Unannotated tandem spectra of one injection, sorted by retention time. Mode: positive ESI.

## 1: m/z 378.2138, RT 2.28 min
mz,intensity
99.127,4
101.080,4
113.089,4
123.161,7
137.053,4
141.180,4
155.159,3
169.083,4
206.110,5
229.910,6
231.101,63
234.078,4
245.185,4
249.192,7
265.215,5
272.956,9
280.186,6
290.192,11
297.204,5
303.111,4
315.277,12
317.252,23
318.251,9
320.362,7
332.264,11
333.267,4
334.261,7
336.318,4
343.266,8
345.903,6
350.310,8
355.116,5
355.958,9
360.243,100
361.304,16
369.249,17

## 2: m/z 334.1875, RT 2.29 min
mz,intensity
97.088,7
101.062,6
111.116,4
115.058,4
123.109,6
149.088,3
167.105,4
169.107,5
171.101,6
204.111,3
205.085,5
220.100,3
258.178,3
260.237,4
272.206,41
273.141,100
274.205,9
298.132,5
299.169,8
316.136,43
317.210,14
325.001,12

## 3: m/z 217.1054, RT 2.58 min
mz,intensity
85.122,72
101.033,6
111.062,34
116.112,10
127.998,100
129.036,21
133.164,3
135.111,9
142.019,6
146.946,5
154.068,26
155.093,34
156.158,31
157.203,15
173.082,73
175.142,8
185.094,16
199.186,22

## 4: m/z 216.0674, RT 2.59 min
mz,intensity
85.022,31
111.050,13
127.934,100
133.926,5
139.165,4
144.090,4
154.060,11
155.984,8
184.099,7

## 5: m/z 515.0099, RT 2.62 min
mz,intensity
104.993,29
186.996,100
269.000,56

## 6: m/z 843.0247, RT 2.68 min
mz,intensity
514.111,4
514.982,34
596.837,10
677.360,7
678.871,100
760.286,11
761.014,30

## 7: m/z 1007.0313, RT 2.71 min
mz,intensity
514.901,4
678.302,4
679.015,12
760.869,9
842.073,53
843.037,100
924.146,12
925.033,22

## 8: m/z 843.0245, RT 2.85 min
mz,intensity
514.323,7
515.007,40
596.900,11
676.926,4
678.232,35
678.998,100
759.738,8
760.852,50

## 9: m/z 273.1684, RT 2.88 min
mz,intensity
95.117,4
116.027,4
116.882,4
123.148,10
124.035,39
127.150,12
128.033,16
139.090,7
145.156,20
150.026,10
155.139,17
163.184,4
165.163,5
167.194,4
171.174,10
173.086,25
177.170,7
178.109,5
181.180,4
183.096,4
184.121,5
187.179,14
189.123,5
191.099,36
207.223,76
212.190,90
213.098,40
217.242,30
219.113,11
227.233,55
229.285,7
231.124,7
242.188,3
245.159,47
255.127,100
256.211,23

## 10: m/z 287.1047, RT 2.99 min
mz,intensity
128.961,10
136.995,5
138.130,4
139.054,7
145.085,6
155.178,11
156.115,7
159.139,9
161.119,3
162.953,3
173.174,4
177.171,7
181.197,8
182.073,55
183.151,6
184.154,100
185.080,5
197.094,6
213.118,9
215.271,5
222.962,3
225.034,8
226.203,5
227.090,8
229.222,12
230.987,7
242.100,5
244.132,3
245.185,11
251.160,5
255.166,51
256.245,72
259.179,5
268.316,11
269.174,100
270.210,32

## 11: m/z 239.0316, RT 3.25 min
mz,intensity
72.043,100
88.015,78
113.079,3
123.107,5
133.010,16
141.157,3
155.155,4
165.060,7
175.150,4
179.185,8
180.217,4
181.089,13
193.134,10
197.238,7
203.082,7
210.119,4
221.113,54
222.166,5

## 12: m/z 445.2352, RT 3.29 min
mz,intensity
137.088,6
155.046,11
173.118,20
182.176,7
183.090,8
195.083,9
202.887,7
217.158,19
239.238,16
242.012,7
249.227,12
255.194,19
274.276,7
283.105,9
295.186,53
296.181,17
298.091,6
301.261,7
311.198,9
313.276,12
315.321,6
333.084,21
343.196,6
357.251,6
371.127,8
384.176,6
385.178,11
387.167,33
389.305,7
400.301,11
401.199,18
413.264,15
427.260,100
428.363,18
429.048,22
436.983,15

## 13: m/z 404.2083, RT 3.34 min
mz,intensity
115.019,11
123.959,6
137.057,6
155.013,8
157.171,13
169.139,8
171.190,8
182.235,7
195.213,7
216.228,8
267.245,9
271.008,12
272.317,8
283.266,15
285.105,7
301.350,22
323.141,13
325.337,15
327.243,9
330.239,22
334.185,10
341.152,61
343.264,24
344.242,16
346.219,9
347.176,8
349.399,6
359.248,24
363.230,9
368.324,8
369.425,14
372.182,25
376.332,9
385.412,14
386.334,80
387.271,100

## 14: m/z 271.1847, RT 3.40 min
mz,intensity
67.090,5
85.117,7
88.043,6
101.070,22
113.062,4
144.127,26
153.189,43
171.054,21
183.055,3
187.112,100
189.153,43
197.120,8
211.093,6
213.123,7
215.207,4
225.131,4
225.983,13
227.187,9
228.179,4
235.218,5
239.098,4
240.272,3
253.196,31
254.012,13

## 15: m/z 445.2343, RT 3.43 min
mz,intensity
111.117,9
138.869,8
146.906,5
155.053,54
173.059,12
195.170,20
211.228,8
217.048,100
235.171,4
251.742,4
255.176,58
295.129,53
296.243,25
299.312,8
315.104,6
317.214,21
329.221,4
333.144,17
341.004,4
345.220,41
347.425,5
357.317,9
371.291,6
384.292,11
385.437,13
386.431,6
387.252,9
389.216,9
391.178,5
399.488,8
400.371,9
401.311,57
409.245,10
427.284,65
428.258,14
429.137,11

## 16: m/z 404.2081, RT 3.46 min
mz,intensity
97.065,39
105.010,36
123.080,51
153.113,34
277.961,36
287.197,74
319.180,33
326.106,38
330.162,31
343.242,100
345.673,32
356.842,34
400.131,33
404.210,43

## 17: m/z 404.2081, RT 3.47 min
mz,intensity
123.105,4
137.056,4
166.163,4
183.082,4
196.069,4
201.055,4
212.162,4
263.289,3
272.201,5
281.137,6
299.171,4
301.224,5
325.224,4
331.934,7
341.216,31
342.224,7
343.255,17
344.152,6
358.033,8
359.103,12
360.209,11
361.362,3
368.330,9
369.226,5
372.039,4
373.756,6
385.240,8
386.292,25
387.171,100

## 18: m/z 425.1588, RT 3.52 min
mz,intensity
155.038,9
180.153,5
199.153,8
237.234,5
251.129,6
253.113,6
267.266,6
281.131,6
289.081,18
293.123,8
295.184,14
297.133,5
299.301,5
305.123,7
311.161,6
319.236,4
323.225,13
324.968,13
326.105,22
336.419,7
337.223,10
343.151,10
347.233,7
351.161,19
352.938,7
361.299,5
364.247,8
365.241,42
367.194,18
379.430,14
381.400,9
382.240,8
389.229,24
393.175,14
407.383,100
408.254,24

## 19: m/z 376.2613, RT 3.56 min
mz,intensity
209.106,10
226.168,4
271.253,4
275.291,5
292.158,10
293.168,100
302.159,55
313.210,8
318.172,6
330.354,5
331.244,4
340.146,5
358.180,92
359.221,7

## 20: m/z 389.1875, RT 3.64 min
mz,intensity
105.070,100
106.074,57
107.077,14

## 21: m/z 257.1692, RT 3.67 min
mz,intensity
83.073,5
93.050,5
113.109,6
152.073,5
158.029,5
171.112,4
175.148,100
197.002,19
213.095,11
215.241,5
238.163,4

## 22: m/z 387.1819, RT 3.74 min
mz,intensity
105.066,100
119.009,7
127.021,13
233.023,4
245.090,3
263.068,11
265.153,7
281.051,29

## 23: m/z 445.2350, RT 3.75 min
mz,intensity
109.026,4
128.953,7
137.000,4
141.101,11
155.126,60
173.049,47
184.010,6
211.037,19
217.172,75
220.970,5
223.019,7
235.199,6
237.210,7
239.078,7
253.198,6
255.200,57
256.309,6
275.198,4
283.012,5
317.326,26
345.130,100
347.245,4
359.154,5
364.200,4
369.250,6
383.408,14
385.143,10
387.246,4
388.245,4
389.257,15
400.113,13
401.318,60
409.119,32
427.374,82
428.412,13
429.162,14

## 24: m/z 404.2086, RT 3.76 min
mz,intensity
113.087,11
137.110,9
138.149,8
139.171,7
155.052,10
157.096,8
169.217,20
172.208,7
205.183,10
211.952,14
255.251,7
272.216,9
274.149,8
292.263,8
298.230,17
301.314,13
323.385,16
327.252,9
330.202,11
341.195,99
343.282,16
344.333,26
346.273,17
352.246,7
358.340,22
359.367,25
360.166,8
363.361,15
368.319,25
369.375,46
376.823,7
385.124,14
386.236,70
387.197,100
387.874,7
395.307,20

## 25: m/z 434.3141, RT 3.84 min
mz,intensity
95.083,3
99.111,3
114.156,3
123.114,7
153.187,3
169.118,10
218.118,4
267.120,7
268.803,10
304.202,5
317.330,4
328.280,5
335.213,3
340.875,4
344.308,4
346.424,9
353.079,12
355.346,5
356.344,5
360.353,3
361.349,6
371.262,8
372.304,6
374.053,19
375.290,6
376.265,62
377.162,3
388.321,23
389.147,50
398.294,6
399.295,8
402.191,6
403.490,4
406.277,14
416.146,100
417.291,22

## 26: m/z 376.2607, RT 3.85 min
mz,intensity
209.170,6
275.195,3
292.287,9
293.235,100
302.156,46
358.170,64
376.259,79

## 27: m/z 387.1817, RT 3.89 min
mz,intensity
105.065,100
119.045,6
127.039,12
233.114,5
263.008,11
265.079,6
281.035,25
326.327,3
369.101,5

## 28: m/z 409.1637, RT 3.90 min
mz,intensity
122.986,7
128.981,14
137.076,4
138.857,4
171.119,6
177.097,4
181.105,3
209.133,3
237.240,4
243.178,3
253.174,3
277.132,6
279.119,6
289.146,3
293.242,4
303.283,5
307.230,3
309.202,5
320.384,3
321.307,7
331.131,6
335.258,8
345.244,4
347.415,5
348.373,8
349.243,27
351.246,12
363.293,9
364.428,3
365.346,4
373.322,11
377.228,4
391.287,100
392.293,7

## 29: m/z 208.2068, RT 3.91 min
mz,intensity
166.160,1
208.207,100

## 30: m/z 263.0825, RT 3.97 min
mz,intensity
105.057,6
119.146,5
125.154,5
137.102,4
139.091,3
149.158,7
151.151,8
161.013,8
165.166,3
171.034,7
177.018,4
189.219,14
193.145,3
199.206,4
203.126,7
205.230,21
217.249,12
218.248,5
221.094,14
227.247,9
235.244,10
245.205,100
246.199,10

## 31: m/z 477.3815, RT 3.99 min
mz,intensity
102.110,66
123.052,4
193.226,5
195.151,4
197.117,4
211.224,5
239.217,4
253.239,4
255.101,7
269.197,3
271.064,7
285.128,5
291.241,4
294.242,4
329.226,8
333.221,4
345.199,8
373.298,6
376.300,6
389.358,9
390.375,4
403.163,9
414.109,6
415.267,7
416.345,4
417.263,13
418.290,4
419.212,8
420.164,5
421.250,7
431.322,4
432.231,5
433.298,5
441.410,13
459.270,100
460.281,41

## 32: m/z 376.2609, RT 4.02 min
mz,intensity
123.152,4
147.069,5
164.214,4
169.131,8
180.164,3
197.245,3
209.099,15
225.266,3
238.150,5
239.228,3
245.972,4
262.248,3
263.270,4
277.255,5
288.720,3
293.192,53
302.146,35
302.917,8
313.242,24
314.357,8
316.278,5
331.314,17
333.170,3
340.959,12
358.196,100
359.278,24

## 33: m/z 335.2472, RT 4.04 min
mz,intensity
238.217,65
274.194,100
299.271,3
335.248,28

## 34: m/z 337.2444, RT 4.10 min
mz,intensity
238.217,86
240.224,4
276.191,100
299.271,5
337.244,30

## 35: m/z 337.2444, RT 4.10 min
mz,intensity
238.193,14
275.272,7
276.186,100
299.228,15
319.199,6

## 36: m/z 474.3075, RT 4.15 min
mz,intensity
357.137,3
411.235,7
428.661,13
429.286,100
455.339,4
456.319,13
457.294,14

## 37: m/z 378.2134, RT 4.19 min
mz,intensity
95.091,4
99.071,5
109.111,5
113.014,7
115.055,6
123.148,11
157.058,7
165.186,4
169.119,6
183.228,5
194.969,11
195.986,4
196.877,9
221.070,4
235.271,4
248.281,5
253.202,6
258.188,4
274.911,7
290.174,7
296.154,10
300.238,5
304.219,5
307.235,5
315.078,18
317.355,11
319.276,17
320.214,7
332.360,7
333.175,17
334.211,6
337.229,17
342.230,15
343.249,5
360.212,100
361.263,18

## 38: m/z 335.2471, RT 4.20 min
mz,intensity
238.218,100
274.194,86
299.271,9
335.248,26

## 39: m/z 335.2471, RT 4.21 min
mz,intensity
238.170,13
274.155,100
299.221,26

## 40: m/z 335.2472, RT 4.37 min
mz,intensity
238.218,76
274.195,100
299.271,10
335.248,23

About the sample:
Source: Homo sapiens
Mass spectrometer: LTQ Orbitrap Velos
Preparation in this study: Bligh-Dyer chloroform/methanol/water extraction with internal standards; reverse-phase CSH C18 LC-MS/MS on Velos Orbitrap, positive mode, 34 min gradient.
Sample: treatment: mock infection; time: 24 h; material: cells; strain: HEK293T-ACE2
Title: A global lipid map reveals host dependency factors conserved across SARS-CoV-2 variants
